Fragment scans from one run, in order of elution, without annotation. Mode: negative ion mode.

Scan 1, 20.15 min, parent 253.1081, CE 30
peak_list = [(92.930,294),(128.970,296),(187.122,337),(209.155,999),(222.275,324)]

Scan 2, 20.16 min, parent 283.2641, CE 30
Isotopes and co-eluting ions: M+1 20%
peak_list = [(283.190,5),(283.198,9),(283.264,999),(283.330,6),(283.346,6)]

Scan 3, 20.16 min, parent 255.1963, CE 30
peak_list = [(255.162,8),(255.199,52),(255.233,999)]

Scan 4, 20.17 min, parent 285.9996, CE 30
peak_list = [(59.014,999),(69.904,97),(225.979,127)]

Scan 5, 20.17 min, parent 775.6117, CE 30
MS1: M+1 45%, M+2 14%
peak_list = [(152.996,61),(305.249,208),(306.253,63),(325.349,59),(403.203,56),(418.361,60),(426.341,63),(715.592,999),(716.597,155)]

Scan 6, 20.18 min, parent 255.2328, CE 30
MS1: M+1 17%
peak_list = [(173.045,6),(255.233,999)]

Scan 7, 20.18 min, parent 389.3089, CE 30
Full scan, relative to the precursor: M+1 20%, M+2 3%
peak_list = [(59.014,999),(369.279,16)]

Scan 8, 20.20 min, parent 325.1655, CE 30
peak_list = [(69.048,999),(125.921,902),(251.231,771)]

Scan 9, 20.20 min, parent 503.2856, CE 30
peak_list = [(59.705,758),(71.258,719),(125.401,658),(135.389,793),(213.481,729),(284.056,999),(321.428,799)]

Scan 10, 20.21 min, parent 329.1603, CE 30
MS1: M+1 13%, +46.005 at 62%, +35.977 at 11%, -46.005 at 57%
peak_list = [(59.014,999),(87.009,307),(124.849,267),(143.071,316),(206.775,315),(258.977,263),(329.163,603)]

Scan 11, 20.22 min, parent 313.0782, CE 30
peak_list = [(59.014,414),(87.009,174),(91.022,999)]

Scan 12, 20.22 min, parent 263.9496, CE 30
peak_list = [(59.014,999),(68.618,645),(68.908,604),(99.580,562),(150.625,639)]

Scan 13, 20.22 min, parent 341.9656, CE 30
peak_list = [(59.014,120),(61.988,97),(112.985,999),(117.849,97)]

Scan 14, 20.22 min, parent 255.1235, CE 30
peak_list = [(173.045,999),(255.124,663)]

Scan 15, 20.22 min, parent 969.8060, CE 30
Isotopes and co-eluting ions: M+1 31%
peak_list = [(204.012,160),(253.217,999),(254.223,228),(267.234,483),(281.248,225),(776.348,141),(969.805,521)]

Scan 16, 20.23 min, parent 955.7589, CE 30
peak_list = [(193.847,178),(241.218,999),(242.223,343),(280.023,174),(420.205,164),(836.659,180)]

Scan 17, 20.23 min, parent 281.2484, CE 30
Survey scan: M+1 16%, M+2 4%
peak_list = [(121.029,6),(281.249,999)]

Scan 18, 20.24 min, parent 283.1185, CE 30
peak_list = [(282.251,12),(283.199,7),(283.264,999),(283.347,8)]

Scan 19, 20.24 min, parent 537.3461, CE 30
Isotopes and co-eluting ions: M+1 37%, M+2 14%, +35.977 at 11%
peak_list = [(59.014,999),(156.932,329),(300.801,300),(477.323,770)]

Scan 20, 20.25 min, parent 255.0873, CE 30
peak_list = [(173.045,999)]

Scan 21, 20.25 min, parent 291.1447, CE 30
peak_list = [(51.490,37),(59.014,112),(61.988,999),(184.954,46)]

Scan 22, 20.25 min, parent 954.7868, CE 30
peak_list = [(200.831,170),(241.218,999),(470.198,187),(754.111,198),(954.798,288)]

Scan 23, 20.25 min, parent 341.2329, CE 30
peak_list = [(57.944,127),(59.014,140),(68.996,238),(112.985,999),(121.846,118),(239.041,198),(341.234,311)]

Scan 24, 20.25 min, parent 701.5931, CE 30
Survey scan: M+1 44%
peak_list = [(233.094,218),(299.850,192),(641.573,999)]

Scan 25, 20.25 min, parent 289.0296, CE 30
peak_list = [(59.014,999),(60.017,95),(61.988,49),(97.066,31),(203.972,44),(204.975,107),(228.974,135)]

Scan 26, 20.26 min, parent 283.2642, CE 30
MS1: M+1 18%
peak_list = [(283.199,7),(283.264,999),(283.329,6),(283.347,7)]

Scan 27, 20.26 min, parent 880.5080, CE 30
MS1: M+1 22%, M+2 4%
peak_list = [(281.249,999),(354.180,327),(825.608,310)]

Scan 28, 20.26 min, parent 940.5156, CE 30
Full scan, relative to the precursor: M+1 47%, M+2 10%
peak_list = [(100.073,37),(121.029,999),(129.900,35),(487.095,39),(489.385,34),(827.911,40)]

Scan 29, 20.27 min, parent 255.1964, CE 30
peak_list = [(173.045,97),(255.199,999)]

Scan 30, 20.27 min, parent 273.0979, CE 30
peak_list = [(59.014,830),(87.009,527),(213.077,999),(273.100,647)]

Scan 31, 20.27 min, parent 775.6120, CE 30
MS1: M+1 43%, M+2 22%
peak_list = [(157.867,55),(305.251,130),(342.873,63),(715.591,999),(716.593,225)]

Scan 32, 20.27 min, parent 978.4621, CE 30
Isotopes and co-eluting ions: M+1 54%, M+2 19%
peak_list = [(158.976,999),(232.164,575),(486.290,693),(572.566,590)]

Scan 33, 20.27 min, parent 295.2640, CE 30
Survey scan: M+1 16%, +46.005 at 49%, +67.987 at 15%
peak_list = [(106.103,150),(113.099,164),(209.159,177),(231.199,161),(236.020,158),(295.265,999)]

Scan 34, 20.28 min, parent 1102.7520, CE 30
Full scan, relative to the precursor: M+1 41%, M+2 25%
peak_list = [(283.264,999),(422.368,93),(543.235,81),(926.172,91),(1048.875,94)]

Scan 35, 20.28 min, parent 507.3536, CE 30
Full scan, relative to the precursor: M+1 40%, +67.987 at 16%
peak_list = [(59.014,999),(77.180,242),(86.960,290),(131.425,289),(299.570,267)]

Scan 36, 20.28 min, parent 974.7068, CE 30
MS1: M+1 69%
peak_list = [(251.178,825),(433.015,999),(644.552,870)]

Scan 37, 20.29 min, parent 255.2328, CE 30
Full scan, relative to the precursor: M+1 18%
peak_list = [(173.046,5),(255.233,999)]

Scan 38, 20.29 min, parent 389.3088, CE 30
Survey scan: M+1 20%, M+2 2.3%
peak_list = [(59.014,999),(369.284,16)]

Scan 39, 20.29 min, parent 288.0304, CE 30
peak_list = [(59.014,999),(185.962,43),(203.973,113),(227.973,140),(228.981,40)]

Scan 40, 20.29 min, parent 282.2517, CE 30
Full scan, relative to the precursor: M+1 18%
peak_list = [(61.153,54),(98.990,50),(183.267,67),(282.252,999)]

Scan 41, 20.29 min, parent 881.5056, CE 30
peak_list = [(163.968,849),(281.247,990),(294.177,839),(620.884,999)]

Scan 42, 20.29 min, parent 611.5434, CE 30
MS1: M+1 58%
peak_list = [(79.794,847),(83.094,709),(545.599,999)]

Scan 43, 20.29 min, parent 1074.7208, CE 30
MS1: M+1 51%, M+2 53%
peak_list = [(116.905,204),(255.232,999),(326.736,190),(413.365,175)]

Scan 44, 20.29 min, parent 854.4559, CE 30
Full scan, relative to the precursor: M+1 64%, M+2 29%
peak_list = [(128.189,900),(129.130,999),(131.494,852),(174.990,870)]

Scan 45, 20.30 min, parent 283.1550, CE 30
peak_list = [(283.199,9),(283.264,999),(283.347,8)]

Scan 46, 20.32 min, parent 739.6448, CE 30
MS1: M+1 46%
peak_list = [(80.619,775),(106.935,835),(125.618,840),(142.653,999)]

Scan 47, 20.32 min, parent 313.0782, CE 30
peak_list = [(59.014,324),(87.009,122),(91.022,999),(232.147,116)]

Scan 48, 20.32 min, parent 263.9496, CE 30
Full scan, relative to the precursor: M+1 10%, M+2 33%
peak_list = [(72.512,929),(73.395,999),(85.835,817),(92.978,809),(149.688,835)]

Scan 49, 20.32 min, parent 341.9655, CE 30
peak_list = [(59.014,165),(61.988,148),(68.996,225),(112.986,999),(146.100,124)]

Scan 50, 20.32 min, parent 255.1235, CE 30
peak_list = [(173.046,999)]

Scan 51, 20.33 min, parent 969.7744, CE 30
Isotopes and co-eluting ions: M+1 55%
peak_list = [(129.115,895),(261.828,857),(489.250,889),(734.505,999)]

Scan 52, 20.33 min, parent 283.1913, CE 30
peak_list = [(283.198,11),(283.264,999)]

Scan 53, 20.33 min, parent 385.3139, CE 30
peak_list = [(59.014,575),(369.284,999),(385.312,655)]

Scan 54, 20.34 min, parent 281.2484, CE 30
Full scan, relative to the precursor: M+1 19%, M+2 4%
peak_list = [(281.140,7),(281.184,6),(281.249,999),(281.330,7)]

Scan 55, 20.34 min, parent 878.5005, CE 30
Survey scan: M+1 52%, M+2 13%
peak_list = [(107.121,936),(227.199,995),(380.467,890),(460.414,981),(725.596,999)]

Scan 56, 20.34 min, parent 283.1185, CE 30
peak_list = [(282.252,14),(283.198,7),(283.264,999)]

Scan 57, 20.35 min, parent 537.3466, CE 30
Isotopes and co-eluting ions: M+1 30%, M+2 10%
peak_list = [(59.014,999),(221.964,356),(477.332,587)]

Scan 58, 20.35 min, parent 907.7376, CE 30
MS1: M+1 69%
peak_list = [(267.233,666),(281.248,999),(301.218,144),(351.934,58),(657.518,61)]

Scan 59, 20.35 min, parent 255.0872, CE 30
peak_list = [(173.045,999)]

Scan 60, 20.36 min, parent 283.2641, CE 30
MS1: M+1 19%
peak_list = [(283.199,9),(283.264,999),(283.330,6),(283.346,7)]

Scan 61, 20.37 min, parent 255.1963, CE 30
peak_list = [(255.199,56),(255.233,999),(255.302,7)]

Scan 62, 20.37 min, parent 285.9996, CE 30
peak_list = [(59.014,999),(144.874,86),(225.979,101)]

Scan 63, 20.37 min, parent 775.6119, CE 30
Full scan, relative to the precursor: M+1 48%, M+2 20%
peak_list = [(99.953,74),(143.867,88),(305.251,84),(556.487,63),(715.591,999),(716.594,293)]

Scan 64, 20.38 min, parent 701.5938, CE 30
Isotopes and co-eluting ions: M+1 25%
peak_list = [(78.157,221),(86.680,220),(167.295,226),(238.468,185),(641.569,999)]

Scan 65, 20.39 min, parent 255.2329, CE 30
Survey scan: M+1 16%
peak_list = [(173.046,6),(255.233,999)]

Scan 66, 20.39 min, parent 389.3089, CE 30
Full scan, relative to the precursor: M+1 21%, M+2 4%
peak_list = [(59.014,999),(369.283,12)]

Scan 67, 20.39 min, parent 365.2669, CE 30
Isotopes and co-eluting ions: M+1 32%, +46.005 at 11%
peak_list = [(89.997,111),(121.030,138),(283.264,999),(301.043,115),(323.181,128),(324.013,114),(365.269,235)]

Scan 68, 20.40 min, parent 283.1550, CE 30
peak_list = [(283.199,8),(283.264,999),(283.347,7)]

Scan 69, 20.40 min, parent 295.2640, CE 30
peak_list = [(95.971,131),(157.811,140),(161.195,137),(222.029,154),(295.265,999)]

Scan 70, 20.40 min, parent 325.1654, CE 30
peak_list = [(318.385,506),(325.168,999)]

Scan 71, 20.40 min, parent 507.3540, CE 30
peak_list = [(59.014,999),(99.229,340),(115.758,329),(128.156,323),(221.815,322),(231.512,302)]

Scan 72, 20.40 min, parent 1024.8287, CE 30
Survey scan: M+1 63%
peak_list = [(203.757,93),(203.945,114),(267.235,230),(281.248,999),(283.265,285),(295.264,819),(407.206,96),(895.952,108),(1024.837,483)]

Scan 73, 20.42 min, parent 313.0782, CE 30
peak_list = [(59.014,481),(91.022,999),(136.153,131),(255.197,122)]

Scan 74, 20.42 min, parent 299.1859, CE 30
peak_list = [(59.014,999),(217.003,816)]

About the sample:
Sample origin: Caenorhabditis elegans
MS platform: Thermo Orbitrap ID-X Tribrid
Sample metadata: method: negative mode lipidomics, C18; genotype: osm-8(dr170) ptr-23(dr180) double mutant; medium: NGM plates with OP50, 51 mM NaCl; time: day 1 adult; material: whole worms (day 1 adults); chromatography: Reversed phase; Thermo Accucore Vanquish C18+ UHPLC (100 x 2.1mm, 1.5um)
Data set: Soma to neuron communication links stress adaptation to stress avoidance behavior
